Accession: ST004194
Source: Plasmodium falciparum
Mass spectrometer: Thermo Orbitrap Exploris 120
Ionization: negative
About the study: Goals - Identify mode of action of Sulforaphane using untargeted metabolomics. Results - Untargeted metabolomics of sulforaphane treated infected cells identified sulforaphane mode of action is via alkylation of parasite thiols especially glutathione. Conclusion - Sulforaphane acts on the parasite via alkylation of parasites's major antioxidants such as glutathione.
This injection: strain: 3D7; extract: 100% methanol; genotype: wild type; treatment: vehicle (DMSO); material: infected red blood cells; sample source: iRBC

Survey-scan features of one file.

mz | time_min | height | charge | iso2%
636.131 | 10.83 | 8.6e4 | - | -
181.066 | 10.83 | 7.5e4 | - | -
404.044 | 10.83 | 7.3e4 | - | -
354.109 | 10.83 | 6.9e4 | - | -
657.110 | 10.83 | 6.7e4 | - | -
406.002 | 10.85 | 5.8e5 | 1 | -
280.997 | 10.85 | 4.0e5 | - | -
321.087 | 10.85 | 2.9e5 | - | -
666.072 | 10.85 | 2.0e5 | - | -
325.991 | 10.85 | 1.6e5 | - | -
328.046 | 10.85 | 1.5e5 | - | -
251.071 | 10.85 | 1.3e5 | - | -
139.007 | 10.85 | 9.6e4 | - | -
195.906 | 10.85 | 8.0e4 | - | -
824.249 | 10.86 | 2.2e5 | - | -
556.139 | 10.86 | 1.0e5 | - | -
628.171 | 10.86 | 8.0e4 | - | -
306.066 | 10.88 | 4.8e5 | - | -
920.245 | 10.88 | 4.2e5 | 1 | 18
942.228 | 10.88 | 2.3e5 | 1 | -
288.066 | 10.88 | 2.1e5 | - | -
306.041 | 10.88 | 1.2e5 | - | -
354.061 | 10.88 | 1.1e5 | - | -
274.104 | 10.88 | 9.4e4 | - | -
262.087 | 10.88 | 7.7e4 | - | -
651.107 | 10.88 | 7.5e4 | - | -
433.150 | 10.88 | 7.5e4 | - | -
337.044 | 10.88 | 6.9e4 | - | -
584.268 | 10.89 | 4.5e5 | 1 | -
152.535 | 10.89 | 4.4e5 | - | -
254.078 | 10.89 | 9.0e4 | - | -
964.207 | 10.89 | 7.3e4 | - | -
403.060 | 10.89 | 7.1e4 | - | -
304.061 | 10.91 | 4.5e5 | 1 | 41
598.284 | 10.91 | 2.9e5 | 1 | -
338.066 | 10.91 | 1.7e5 | - | -
558.155 | 10.91 | 1.5e5 | - | -
612.299 | 10.91 | 1.3e5 | - | -
683.399 | 10.91 | 7.9e4 | - | -
825.251 | 10.91 | 7.7e4 | 1 | -
399.132 | 10.91 | 7.2e4 | - | -
446.091 | 10.91 | 6.7e4 | - | -
92.022 | 10.91 | 6.7e4 | - | -
307.075 | 10.92 | 5.9e5 | - | -
428.215 | 10.92 | 2.2e5 | - | -
248.023 | 10.92 | 2.1e5 | - | -
402.199 | 10.92 | 1.5e5 | 1 | -
496.241 | 10.92 | 1.5e5 | - | -
329.062 | 10.92 | 1.1e5 | - | -
651.117 | 10.92 | 1.1e5 | - | -
571.237 | 10.92 | 8.9e4 | - | -
306.065 | 10.94 | 5.3e5 | - | -
306.091 | 10.94 | 2.1e5 | - | -
261.063 | 10.94 | 1.4e5 | - | -
635.130 | 10.94 | 1.4e5 | - | -
611.145 | 10.94 | 1.4e5 | - | -
563.312 | 10.94 | 6.5e4 | - | -
568.157 | 10.95 | 1.8e5 | - | -
423.152 | 10.95 | 1.7e5 | - | -
593.163 | 10.95 | 1.7e5 | - | -
518.159 | 10.95 | 1.3e5 | - | -
703.407 | 10.95 | 1.1e5 | - | -
306.098 | 10.95 | 9.4e4 | - | -
344.023 | 10.95 | 8.0e4 | - | -
243.062 | 10.97 | 4.6e5 | - | -
248.077 | 10.97 | 2.4e5 | - | -
211.076 | 10.97 | 2.3e5 | - | -
713.409 | 10.97 | 1.4e5 | 1 | -
401.015 | 10.97 | 1.3e5 | - | -
818.210 | 10.97 | 1.3e5 | 1 | -
348.104 | 10.97 | 9.5e4 | - | -
306.102 | 10.97 | 7.2e4 | - | -
187.072 | 10.97 | 6.8e4 | - | -
511.124 | 10.98 | 2.3e5 | - | -
741.497 | 10.98 | 1.9e5 | - | -
262.070 | 10.98 | 1.0e5 | - | -
979.293 | 11.00 | 2.2e5 | 1 | -
672.209 | 11.01 | 2.6e5 | 1 | -
598.382 | 11.01 | 1.7e5 | 1 | -
698.399 | 11.01 | 1.3e5 | 1 | -
300.130 | 11.01 | 1.0e5 | - | -
443.121 | 11.01 | 7.1e4 | - | -
261.085 | 11.01 | 6.6e4 | - | -
855.275 | 11.03 | 2.2e5 | 1 | -
694.191 | 11.03 | 9.9e4 | - | -
313.117 | 11.03 | 7.4e4 | - | -
134.895 | 11.04 | 4.2e5 | - | -
250.093 | 11.04 | 1.2e5 | - | -
219.045 | 11.04 | 1.2e5 | - | -
246.053 | 11.04 | 1.1e5 | - | -
369.121 | 11.04 | 9.6e4 | - | -
449.107 | 11.04 | 7.1e4 | - | -
469.145 | 11.04 | 7.1e4 | - | -
496.183 | 11.04 | 6.4e4 | - | -
280.036 | 11.06 | 5.4e5 | - | -
132.868 | 11.06 | 5.1e5 | - | -
74.025 | 11.06 | 2.0e5 | - | -
310.114 | 11.06 | 1.1e5 | - | -
349.120 | 11.06 | 7.1e4 | - | -
98.967 | 11.07 | 6.2e5 | - | -
548.191 | 11.07 | 5.2e5 | 1 | -
313.128 | 11.07 | 3.1e5 | - | -
298.114 | 11.07 | 3.0e5 | - | -
728.255 | 11.07 | 1.5e5 | - | -
314.136 | 11.07 | 1.4e5 | - | -
731.257 | 11.07 | 1.4e5 | - | -
365.125 | 11.07 | 1.2e5 | - | -
242.080 | 11.07 | 1.2e5 | - | -
228.064 | 11.07 | 1.0e5 | - | -
496.195 | 11.07 | 9.9e4 | - | -
588.234 | 11.07 | 6.9e4 | - | -
427.126 | 11.11 | 3.9e5 | 1 | -
225.065 | 11.11 | 2.9e5 | - | -
122.985 | 11.11 | 2.6e5 | - | -
134.865 | 11.12 | 5.9e5 | - | -
587.231 | 11.12 | 1.8e5 | - | -
764.232 | 11.12 | 1.5e5 | - | -
767.234 | 11.12 | 1.4e5 | - | -
294.052 | 11.12 | 9.5e4 | - | -
193.816 | 11.14 | 4.7e5 | - | -
584.168 | 11.14 | 4.4e5 | 1 | 36
430.160 | 11.14 | 3.7e5 | - | -
532.171 | 11.14 | 2.2e5 | - | -
622.141 | 11.14 | 8.5e4 | - | -
613.226 | 11.14 | 8.5e4 | - | -
203.799 | 11.14 | 7.6e4 | - | -
715.237 | 11.14 | 7.4e4 | - | -
221.036 | 11.14 | 7.1e4 | - | -
167.837 | 11.15 | 6.6e5 | - | -
130.062 | 11.15 | 4.3e5 | - | -
620.144 | 11.15 | 1.8e5 | - | -
95.962 | 11.15 | 1.2e5 | - | -
306.050 | 11.15 | 1.1e5 | - | -
688.188 | 11.15 | 9.2e4 | - | -
246.073 | 11.15 | 7.6e4 | - | -
534.168 | 11.15 | 7.5e4 | - | -
708.185 | 11.15 | 7.3e4 | - | -
152.012 | 11.15 | 7.3e4 | - | -
179.989 | 11.15 | 6.6e4 | - | -
401.101 | 11.17 | 4.5e5 | 1 | 40
366.109 | 11.17 | 2.5e5 | - | -
200.056 | 11.17 | 2.0e5 | - | -
581.165 | 11.17 | 1.3e5 | - | -
434.111 | 11.17 | 8.8e4 | - | -
246.021 | 11.17 | 6.5e4 | - | -
110.985 | 11.18 | 5.0e5 | - | -
731.221 | 11.18 | 3.2e5 | 1 | 22
171.832 | 11.18 | 3.2e5 | - | -
382.102 | 11.18 | 3.0e5 | - | -
291.049 | 11.18 | 1.8e5 | - | -
398.099 | 11.18 | 1.3e5 | - | -
695.244 | 11.18 | 1.1e5 | - | -
322.134 | 11.18 | 7.9e4 | - | -
399.095 | 11.18 | 7.8e4 | - | -
431.163 | 11.18 | 6.8e4 | - | -
548.155 | 11.20 | 4.4e5 | 1 | 39
134.866 | 11.20 | 3.9e5 | - | -
136.863 | 11.20 | 3.0e5 | - | -
326.109 | 11.21 | 4.4e5 | - | -
365.089 | 11.21 | 1.3e5 | - | -
679.224 | 11.21 | 7.8e4 | - | -
194.046 | 11.21 | 6.9e4 | - | -
512.178 | 11.21 | 6.7e4 | - | -
487.282 | 11.23 | 2.8e5 | - | -
197.055 | 11.23 | 2.5e5 | - | -
598.382 | 11.23 | 2.1e5 | 1 | -
570.137 | 11.23 | 1.0e5 | - | -
136.862 | 11.23 | 8.9e4 | - | -
299.025 | 11.23 | 8.5e4 | - | -
389.270 | 11.23 | 8.0e4 | - | -
878.275 | 11.23 | 8.0e4 | - | -
135.030 | 11.23 | 7.9e4 | - | -
660.235 | 11.23 | 7.6e4 | - | -
93.001 | 11.23 | 7.5e4 | - | -
201.040 | 11.23 | 7.3e4 | - | -
842.298 | 11.24 | 1.4e5 | - | -
387.070 | 11.24 | 1.1e5 | - | -
279.180 | 11.24 | 7.1e4 | - | -
386.238 | 11.26 | 7.3e5 | - | -
167.837 | 11.26 | 7.1e5 | - | -
158.847 | 11.26 | 5.6e5 | - | -
196.811 | 11.26 | 4.9e5 | - | -
166.833 | 11.26 | 2.8e5 | - | -
321.130 | 11.26 | 2.8e5 | - | -
609.088 | 11.26 | 2.2e5 | - | -
177.845 | 11.26 | 1.9e5 | - | -
239.077 | 11.26 | 1.9e5 | - | -
386.130 | 11.26 | 1.8e5 | - | -
274.141 | 11.26 | 1.8e5 | - | -
373.224 | 11.26 | 1.5e5 | - | -
316.084 | 11.26 | 1.4e5 | - | -
792.155 | 11.26 | 1.2e5 | - | -
297.022 | 11.26 | 9.4e4 | - | -
199.073 | 11.26 | 8.8e4 | - | -
283.105 | 11.26 | 6.4e4 | - | -
659.231 | 11.27 | 3.5e5 | - | -
824.551 | 11.27 | 2.3e5 | 1 | -
247.059 | 11.27 | 2.2e5 | - | -
611.403 | 11.27 | 2.0e5 | - | -
248.054 | 11.27 | 1.9e5 | - | -
